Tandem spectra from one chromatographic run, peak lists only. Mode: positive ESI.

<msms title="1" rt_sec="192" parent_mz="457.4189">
<mz_array>51.0815 60.0849 112.0606 116.0740 142.0526 200.0505 214.9478 256.9767 258.9585 282.8827 296.1703 312.9494 314.7844 350.0553 355.8586 372.9086 373.8237 384.2177 395.4302 396.9520 398.3420 457.4157</mz_array>
<intensity_array>102 102 102 102 102 102 102 102 102 102 102 102 102 102 102 102 102 102 102 102 102 999</intensity_array>
</msms>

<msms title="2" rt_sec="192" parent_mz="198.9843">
<mz_array>40.9641 54.9853 57.0373 57.9366 70.0313 72.9628 74.9362 81.0451 98.9775 99.9825 116.9736 126.9765 130.0113 130.9601 132.9862 135.0263 135.9129 136.0456 138.0231 138.9575 144.9550 172.9661</mz_array>
<intensity_array>104 104 104 104 104 104 104 207 999 104 104 207 89 104 89 89 89 89 89 89 104 104</intensity_array>
</msms>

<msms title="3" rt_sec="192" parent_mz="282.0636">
<mz_array>65.0315 72.9616 73.0636 82.9437 98.9775 110.0745 120.0826 126.9750 133.0964 136.0620 137.0737 166.0990 188.0897 196.9478 199.9908 222.0857 223.1908 223.7664 223.9809 226.1546 240.9966 251.1236</mz_array>
<intensity_array>110 110 110 110 999 110 220 110 110 330 110 110 110 110 220 110 110 110 220 110 330 110</intensity_array>
</msms>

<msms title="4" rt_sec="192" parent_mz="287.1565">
<mz_array>59.0598 60.0555 62.9082 112.0576 113.0551 127.0748 128.9590 136.0620 140.0298 171.1209 193.8772 195.7760 196.0140 196.1990 196.9064 203.9574 207.1368 208.1494 208.8312 228.7468 279.8911 282.2472</mz_array>
<intensity_array>666 999 333 666 666 333 333 333 333 333 285 285 285 285 285 285 666 285 285 333 333 333</intensity_array>
</msms>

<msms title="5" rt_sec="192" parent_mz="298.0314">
<mz_array>43.0535 48.9202 56.9481 61.0133 87.0442 97.0311 98.9775 99.0964 110.0730 122.0480 136.0669 140.0431 145.0227 154.9314 166.0772 196.9517 198.9627 214.9622 252.0911 256.1843 256.9767 274.9893</mz_array>
<intensity_array>32 32 32 32 32 65 885 32 32 32 739 65 32 65 97 97 65 161 65 65 999 65</intensity_array>
</msms>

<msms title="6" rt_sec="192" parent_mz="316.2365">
<mz_array>57.0564 72.0819 75.0482 86.0988 98.9789 112.0502 112.9281 123.1185 132.8744 136.0620 140.1595 154.9401 157.1257 157.8647 166.0030 167.9679 171.1595 172.9420 205.1735 214.9622 256.9744 257.9779</mz_array>
<intensity_array>110 999 110 110 329 219 110 110 110 110 110 110 110 110 110 110 219 110 110 329 219 219</intensity_array>
</msms>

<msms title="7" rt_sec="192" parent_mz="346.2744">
<mz_array>85.0328 86.0988 98.9887 137.8712 174.9922 181.0561 200.9918 203.9754 206.1045 207.9933 223.0900 223.2055 223.9851 226.0257 227.8656 244.9529 246.8172 249.1010 263.0567 273.7625 335.3206 346.2713</mz_array>
<intensity_array>400 200 999 200 200 200 200 200 200 200 171 171 171 171 171 200 200 200 200 200 200 400</intensity_array>
</msms>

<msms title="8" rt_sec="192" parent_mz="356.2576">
<mz_array>43.0507 85.0341 89.0433 95.0849 98.9817 113.0700 133.1078 137.0095 142.9838 144.0326 149.1061 159.0890 186.8485 191.0191 198.9646 207.0155 256.9834 264.1725 277.0534 296.9448 311.8019 345.0276</mz_array>
<intensity_array>250 250 250 250 500 250 250 250 250 250 250 250 250 250 250 250 999 250 250 500 250 250</intensity_array>
</msms>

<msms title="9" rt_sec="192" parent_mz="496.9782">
<mz_array>87.9288 116.9645 127.0114 147.9825 166.8950 176.9796 193.2183 214.9642 241.0337 256.9789 270.0247 272.9168 286.8391 299.2499 305.1916 319.9268 333.1188 338.9772 344.9702 370.8354 414.9742 481.0558</mz_array>
<intensity_array>333 333 333 333 333 333 333 333 333 999 333 333 333 333 333 333 333 999 333 333 666 666</intensity_array>
</msms>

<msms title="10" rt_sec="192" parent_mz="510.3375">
<mz_array>93.0417 102.0475 104.1122 128.9191 130.0513 142.9434 173.9341 184.0753 185.0739 186.9850 194.2080 242.1980 243.8434 256.9744 300.8761 304.7523 310.0128 318.8769 379.1986 450.0933 465.7916 492.3412</mz_array>
<intensity_array>500 500 500 500 500 500 500 999 500 500 500 500 500 500 500 500 500 500 500 999 500 999</intensity_array>
</msms>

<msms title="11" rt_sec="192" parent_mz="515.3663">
<mz_array>41.9358 71.0855 81.0742 89.0114 100.1217 101.0703 111.0438 129.0548 131.9445 141.0894 143.0224 184.0734 210.2043 213.0892 230.0751 231.0951 244.2034 256.9722 265.1098 268.2494 271.9426 287.1367</mz_array>
<intensity_array>333 333 333 333 333 666 333 333 333 333 666 333 333 333 333 333 333 333 999 333 666 333</intensity_array>
</msms>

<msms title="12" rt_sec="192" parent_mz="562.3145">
<mz_array>49.9141 86.0792 89.0605 102.0447 105.9094 125.0409 127.0605 133.0835 173.0677 177.1179 198.8854 235.9681 239.9244 255.7885 268.2264 287.1581 313.8003 316.2848 323.3268 334.1430 356.1741 541.5151</mz_array>
<intensity_array>500 500 999 500 999 500 999 500 500 500 500 500 500 500 500 999 500 500 500 500 999 999</intensity_array>
</msms>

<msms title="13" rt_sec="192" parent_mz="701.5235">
<mz_array>81.0881 91.9577 95.1287 98.1223 134.9985 170.0361 170.1864 184.0791 207.2339 272.0955 303.8232 310.7307 316.0998 352.9404 369.9671 370.2321 378.7635 395.9614 412.8098 427.2451 471.9783 701.5290</mz_array>
<intensity_array>201 201 201 201 201 201 201 602 201 201 201 201 201 201 201 201 201 401 201 201 201 999</intensity_array>
</msms>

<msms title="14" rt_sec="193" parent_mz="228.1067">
<mz_array>43.0184 69.0457 71.0511 73.0312 81.0350 94.0407 95.0259 99.0474 112.0546</mz_array>
<intensity_array>16 22 11 11 11 31 52 11 999</intensity_array>
</msms>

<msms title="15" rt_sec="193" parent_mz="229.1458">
<mz_array>69.0457 74.9338 84.0842 86.0088 91.0489 94.0394 95.0246 96.0259 97.0145 99.0530 102.9211 112.0531 113.0581 114.9879 115.9575 117.0587 119.0821 119.8963 128.8329 146.9261 154.0527 158.8781</mz_array>
<intensity_array>38 38 38 77 38 77 192 38 38 38 38 999 732 38 38 77 38 38 38 77 38 38</intensity_array>
</msms>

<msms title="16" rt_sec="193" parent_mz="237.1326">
<mz_array>60.9365 61.0836 67.0460 70.9718 77.0372 80.0512 98.9761 103.0551 107.0623 108.0476 112.0516 112.9624 115.9332 120.0841 125.0754 126.9068 132.8954 138.9707 140.0181 145.9261 149.0940 165.9721</mz_array>
<intensity_array>29 29 59 29 29 59 29 118 29 88 29 29 29 999 310 29 29 29 29 29 29 29</intensity_array>
</msms>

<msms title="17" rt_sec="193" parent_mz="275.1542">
<mz_array>58.9961 67.0563 69.0702 85.0327 86.0075 86.9904 93.0715 97.0117 107.0871 109.1020 132.0139 135.0851 151.0602 152.1104 154.1242 169.0771 177.0767 195.0923 212.1178 229.1486 230.1304 258.1268</mz_array>
<intensity_array>142 237 146 183 542 218 331 484 201 366 792 528 363 137 662 203 201 216 999 188 290 339</intensity_array>
</msms>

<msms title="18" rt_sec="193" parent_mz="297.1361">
<mz_array>62.9996 67.0540 85.0146 86.0114 93.0715 97.0145 98.9802 105.1097 109.1064 117.0770 132.0172 151.0653 154.1277 154.9436 172.9475 195.0805 196.9477 212.1137 214.9601 219.1549 230.1347 251.1280</mz_array>
<intensity_array>117 117 117 117 350 350 233 117 350 117 350 233 233 233 233 233 583 466 999 583 233 233</intensity_array>
</msms>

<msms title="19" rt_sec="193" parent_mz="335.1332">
<mz_array>59.0609 60.0554 107.9293 122.0790 124.8523 135.0393 142.9501 145.0836 171.1576 180.8027 196.9458 201.0973 203.1473 211.8518 214.9621 232.2159 253.1274 270.7502 274.3022 289.0903 303.3799 320.1982</mz_array>
<intensity_array>500 500 500 500 500 500 500 500 500 500 500 500 500 999 500 500 500 500 500 500 999 500</intensity_array>
</msms>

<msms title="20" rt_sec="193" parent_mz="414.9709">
<mz_array>72.0795 82.9834 98.9761 120.0472 178.0580 185.1350 214.9683 231.1677 232.2930 256.9698 259.2027 274.9893 280.1074 287.7657 302.1352 313.9795 316.9698 341.6812 356.9755 357.7406 361.3995 387.7462</mz_array>
<intensity_array>73 73 73 73 73 73 146 73 73 999 73 73 73 73 73 73 73 73 73 73 73 73</intensity_array>
</msms>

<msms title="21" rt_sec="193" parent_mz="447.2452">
<mz_array>56.0502 57.0723 59.0652 71.0867 71.9936 80.8984 85.1027 86.0961 104.0576 146.0620 147.9157 149.0357 157.1398 161.0947 174.0656 185.1331 256.9698 259.1507 274.1812 287.1556 351.0471 370.7189</mz_array>
<intensity_array>29 29 29 87 29 29 58 999 29 116 29 29 58 163 87 182 87 87 58 281 58 58</intensity_array>
</msms>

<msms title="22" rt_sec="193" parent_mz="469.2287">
<mz_array>86.0974 102.0447 130.0689 136.0669 174.1046 183.0661 184.0638 208.8799 214.0544 249.8335 255.7210 259.1303 281.1291 287.1485 290.8780 304.8994 327.1487 351.7795 352.1830 380.1706 398.1848 469.2282</mz_array>
<intensity_array>167 42 42 42 42 42 42 42 83 42 42 42 42 167 42 42 42 42 83 83 357 999</intensity_array>
</msms>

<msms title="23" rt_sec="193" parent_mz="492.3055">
<mz_array>47.0521 86.0974 112.0531 147.8320 157.1362 159.0996 161.0947 185.1350 259.1711 274.1882 276.1418 283.1119 287.1533 300.1402 313.2602 330.2036 338.2323 358.1980 387.3783 391.9000 394.8770 469.2373</mz_array>
<intensity_array>52 999 52 52 52 52 156 208 52 208 52 52 969 52 52 52 52 156 52 52 52 156</intensity_array>
</msms>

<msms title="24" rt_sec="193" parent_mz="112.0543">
<mz_array>40.0188 42.0360 43.0286 44.0150 48.0658 51.0122 52.0168 53.0159 54.0338 54.9905 60.9507 67.0287 68.0149 69.0469 71.0251 71.9519 81.0463 83.0590 84.0649 94.0421 95.0259 112.0531</mz_array>
<intensity_array>111 111 67 22 22 22 218 22 22 22 22 204 270 111 45 45 45 45 45 129 999 239</intensity_array>
</msms>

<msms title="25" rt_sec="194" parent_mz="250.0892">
<mz_array>48.0386 54.9874 67.0897 71.9555 77.9837 84.0455 96.0094 98.9788 101.0590 123.0810 134.0352 136.0669 145.0802 146.0670 158.0907 173.9136 175.0981 179.1135 191.1123 205.0667 231.8092 233.1313</mz_array>
<intensity_array>69 69 69 69 69 138 69 999 69 69 542 138 69 69 69 69 69 69 69 69 138 69</intensity_array>
</msms>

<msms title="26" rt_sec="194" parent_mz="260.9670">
<mz_array>55.9818 65.9721 72.9651 83.9373 98.9816 99.9656 101.9595 102.9724 105.0693 111.9565 116.9159 124.0105 141.0477 150.0617 155.0626 157.0429 158.0218 171.8146 183.1174 195.9727 203.7948 206.0561</mz_array>
<intensity_array>200 200 200 200 999 200 200 200 200 200 200 200 200 200 200 400 200 200 200 200 200 200</intensity_array>
</msms>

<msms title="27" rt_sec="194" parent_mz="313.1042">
<mz_array>48.0015 80.9856 82.9476 88.0448 98.9788 134.0742 136.0833 141.0160 149.0254 164.0081 171.1668 172.2146 182.0862 196.1065 199.9232 202.9530 214.2436 223.1236 227.7616 235.1355 267.1089 270.1124</mz_array>
<intensity_array>500 500 500 500 999 500 500 500 500 500 500 500 500 500 500 500 500 500 500 500 999 500</intensity_array>
</msms>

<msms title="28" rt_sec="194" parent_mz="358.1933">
<mz_array>43.0562 54.9895 57.9323 73.0216 85.0340 86.1040 95.0903 98.9788 136.0685 149.0889 157.0552 180.8764 196.9536 198.9725 200.2015 206.8274 211.1140 212.9804 214.9642 256.9676 274.9939 341.1047</mz_array>
<intensity_array>59 59 59 59 59 59 59 293 59 59 59 59 59 59 59 59 117 59 176 999 117 176</intensity_array>
</msms>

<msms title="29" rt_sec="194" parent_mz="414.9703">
<mz_array>48.9536 55.0572 66.9827 72.0783 86.0974 98.9816 107.8578 112.8967 114.9864 120.9203 124.8900 136.0636 148.1004 178.8691 193.2143 208.0926 214.9662 223.7433 249.1365 256.9721 260.0768 293.1836</mz_array>
<intensity_array>114 57 57 57 114 57 57 57 57 57 57 114 57 57 57 114 57 57 57 999 57 114</intensity_array>
</msms>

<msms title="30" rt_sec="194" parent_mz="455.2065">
<mz_array>83.0321 86.9406 88.0554 112.0531 117.8599 143.1232 188.2381 196.9951 198.1902 214.9621 228.1116 237.0141 240.3011 256.9766 258.9901 292.7097 296.9689 304.9068 308.7717 353.0750 372.9573 397.0779</mz_array>
<intensity_array>14 14 14 999 14 14 14 14 14 14 70 14 14 28 14 14 14 28 28 14 28 14</intensity_array>
</msms>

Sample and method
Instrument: ABI Sciex 6600 TripleTOF
Preparation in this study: Cells extracted with acetonitrile:methanol:water 2:2:1 with labeled internal standards, homogenized, sonicated, dried, reconstituted in 50% acetonitrile; HILIC (BEH Amide) UPLC with TripleTOF 6600 IDA, positive mode.
This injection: run type: pooled QC; treatment: quality control; material: Breast cancer cells; chromatography: Reversed phase; ACQUITY UPLC BEH Amide (100 x 2.1mm,1.7um)
Title: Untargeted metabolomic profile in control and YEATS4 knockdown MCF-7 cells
